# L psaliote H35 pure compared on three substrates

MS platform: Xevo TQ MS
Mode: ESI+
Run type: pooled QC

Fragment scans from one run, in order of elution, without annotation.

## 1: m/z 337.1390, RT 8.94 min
95.0874:9
137.9600:7
149.0258:9
168.8672:7
197.0453:8
209.9557:8
212.8324:13
215.8242:21
216.8313:7
217.8276:7
221.9299:11
226.8756:13
233.8355:9
233.9212:9
234.8410:6
237.9185:9
249.0077:51
250.9883:11
251.0223:100
252.0262:25
253.0204:9
253.8527:9
254.0848:8
254.8648:11
255.1049:11
255.8520:23
256.8519:24
257.8525:20
258.8565:19
267.0131:10
276.9645:11
295.0100:60
295.1300:7
296.1360:7
299.2925:12
334.1570:8

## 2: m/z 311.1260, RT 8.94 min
73.0460:19
123.0846:17
137.9688:22
156.8885:21
157.0964:32
165.8752:16
166.8720:24
169.8750:28
171.0822:26
183.0029:17
184.0078:25
213.8655:40
221.2183:19
225.8748:20
225.9890:24
227.0002:90
227.0760:23
229.0130:33
230.8907:33
232.8896:20
243.8765:20
245.0154:20
245.1113:18
254.8835:26
255.8476:15
255.8751:30
267.0247:24
268.9788:20
269.0807:51
271.2605:51
271.2796:17
271.8831:20
272.0944:25
273.0124:100
274.0623:19
295.1820:30

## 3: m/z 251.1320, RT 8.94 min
113.9778:18
134.9273:17
137.9645:42
138.9631:19
139.0884:17
147.9180:18
149.9189:20
152.8801:17
156.0971:25
169.9032:24
172.9430:34
179.9140:19
182.1182:17
182.1522:20
187.9306:29
190.9261:16
192.8964:24
192.9819:100
193.8966:23
193.9144:17
193.9693:21
194.9591:55
195.1132:54
195.9046:19
195.9196:45
197.1298:17
205.0192:42
206.8951:24
210.9947:73
211.9845:33
213.9614:18
219.8589:19
225.8622:28
227.1077:16
232.0310:19
234.9317:20

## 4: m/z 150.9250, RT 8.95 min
70.9424:4
72.9370:49
111.9704:13
112.9633:2
113.9630:100

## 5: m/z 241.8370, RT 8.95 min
67.0541:34
81.9515:26
97.9690:27
110.9720:34
115.9772:35
137.9922:27
140.8732:26
142.8653:27
143.0229:29
144.8657:29
151.0401:70
156.9973:56
157.8759:41
159.0874:33
177.0379:64
181.0008:24
182.0806:35
183.9317:48
184.0046:24
184.0178:28
184.8674:89
185.8833:32
186.9261:38
186.9372:34
192.8704:33
192.8961:35
199.9270:49
199.9893:38
201.8654:100
203.0849:23
209.0163:27
210.8966:24
216.1035:33
221.9022:50
228.0734:85
228.9261:26

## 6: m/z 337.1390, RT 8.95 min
93.0713:6
172.9800:8
173.8751:5
194.0760:9
207.9386:5
211.0268:5
212.8583:9
214.8233:5
215.8306:10
226.8790:6
238.0565:5
249.0050:43
250.9891:6
251.0204:100
252.0261:14
253.0649:5
253.8537:5
254.8746:9
255.8341:8
255.8550:13
256.8534:36
257.8415:8
257.8603:10
258.8134:6
258.8474:7
276.9592:7
276.9761:5
283.9958:6
294.9768:5
295.0116:56
296.0302:6
297.0064:5
297.1103:5
299.2934:11
300.0965:5
313.0284:5

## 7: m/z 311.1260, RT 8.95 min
97.9667:16
137.9632:25
149.1339:25
153.8665:15
156.8878:19
172.8650:19
180.8706:15
184.0367:15
186.9011:21
187.9456:24
197.0509:28
200.8810:25
209.1340:47
210.9034:15
212.8709:18
213.8642:72
225.0002:20
226.0177:21
226.8670:31
226.9986:36
227.0342:14
228.8651:29
229.0195:43
229.8685:34
230.8808:83
231.8840:25
234.9194:21
250.8721:15
250.9795:15
252.9293:26
253.8483:15
257.2407:17
269.0830:59
271.0816:16
271.2662:57
273.0038:100

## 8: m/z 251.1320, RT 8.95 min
116.9656:35
134.9096:26
137.9624:24
147.9586:23
154.9771:27
160.9895:46
167.9164:31
167.9727:23
190.0636:25
190.9339:49
190.9467:31
191.9063:25
192.8851:29
192.9824:100
193.8992:22
193.9267:22
193.9648:34
193.9829:25
194.9209:23
194.9547:31
194.9667:24
194.9805:30
195.9105:26
196.1189:23
201.0381:36
204.0005:26
205.0155:39
209.0188:28
210.9917:73
211.0272:23
211.9901:39
212.9629:22
213.0113:76
228.8655:26
233.9181:26
235.1521:22

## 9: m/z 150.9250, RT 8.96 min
70.9559:2
72.9364:27
94.9628:3
108.0443:4
111.9657:4
111.9844:3
113.9646:100
133.0135:3
134.0548:2

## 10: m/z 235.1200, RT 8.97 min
92.9682:7
122.9337:12
124.9324:14
125.0313:11
127.0034:7
147.9532:10
148.9889:7
149.9864:6
151.9254:17
152.9018:27
154.9669:8
166.0526:8
170.9127:10
173.0081:7
175.9205:25
184.9682:7
185.9020:8
190.9985:7
192.9391:7
192.9790:18
193.0948:6
193.9312:100
194.0377:11
194.9541:11
194.9701:13
195.0088:7
195.0858:58
195.9092:29
195.9314:56
197.0255:11
197.8764:9
197.9288:46
198.0379:8
203.0281:11
207.1145:9
218.9322:10

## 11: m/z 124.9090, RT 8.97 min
85.0531:100

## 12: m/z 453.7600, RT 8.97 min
121.0220:12
189.1301:14
246.9282:21
252.9243:27
260.7760:11
276.8196:11
282.7885:12
285.1145:15
301.1412:12
309.9403:20
314.7854:21
314.8076:17
324.2342:15
324.7494:11
325.7755:17
333.3441:14
337.1796:14
340.7726:18
344.3127:13
346.8766:13
363.2465:18
370.0041:17
371.7413:11
371.8005:21
372.9237:12
373.0066:16
380.3336:14
409.1997:11
412.2117:12
413.0956:14
413.2661:100
413.2943:13
413.9691:11
414.2822:25
416.1970:11
436.0452:12

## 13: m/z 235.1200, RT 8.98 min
96.9401:7
122.9335:10
140.0837:8
146.9262:9
146.9763:20
148.9920:14
149.9026:16
149.9133:10
150.9816:8
152.0180:7
152.9027:22
164.9834:7
169.9369:8
174.0199:8
175.9152:18
178.9093:10
178.9607:14
179.1105:17
192.9757:15
193.1172:10
193.1351:7
193.9285:100
194.9311:9
194.9511:9
194.9975:7
195.0890:22
195.9108:19
195.9327:86
196.9382:9
197.9179:21
197.9296:11
197.9413:8
197.9828:8
197.9949:8
220.1522:10
223.0672:11

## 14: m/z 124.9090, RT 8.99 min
85.0493:100

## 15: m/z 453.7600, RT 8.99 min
227.0370:12
235.8169:7
271.8010:9
297.1108:12
301.1420:20
312.0350:8
316.7718:8
317.7300:8
318.7706:8
318.7943:10
325.1687:10
325.1873:11
326.8711:13
335.1606:22
335.7995:17
336.1653:12
337.1795:16
345.9581:7
349.2508:21
358.7628:7
362.8283:9
365.1851:14
366.7543:12
371.2053:10
371.7990:8
372.8316:10
392.1985:9
394.7476:8
407.2375:10
408.0925:10
413.2657:100
414.0352:8
414.2702:27
415.1219:10
419.0656:7
438.2260:7

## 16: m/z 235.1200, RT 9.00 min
122.9288:10
146.9699:6
147.9811:8
151.9307:7
152.9067:11
152.9155:6
154.9665:9
154.9843:4
156.9041:5
158.9262:8
167.9133:6
167.9537:8
171.0161:6
173.9276:5
174.9645:4
176.9173:9
177.0834:5
178.9126:5
179.9062:6
192.9743:12
193.9294:100
194.0281:5
195.0838:13
195.0941:12
195.9318:80
195.9906:6
196.9985:6
197.9046:6
197.9265:32
207.0609:6
209.0896:6
213.9356:9
218.1314:5
221.0928:6
221.1349:5
235.1179:16
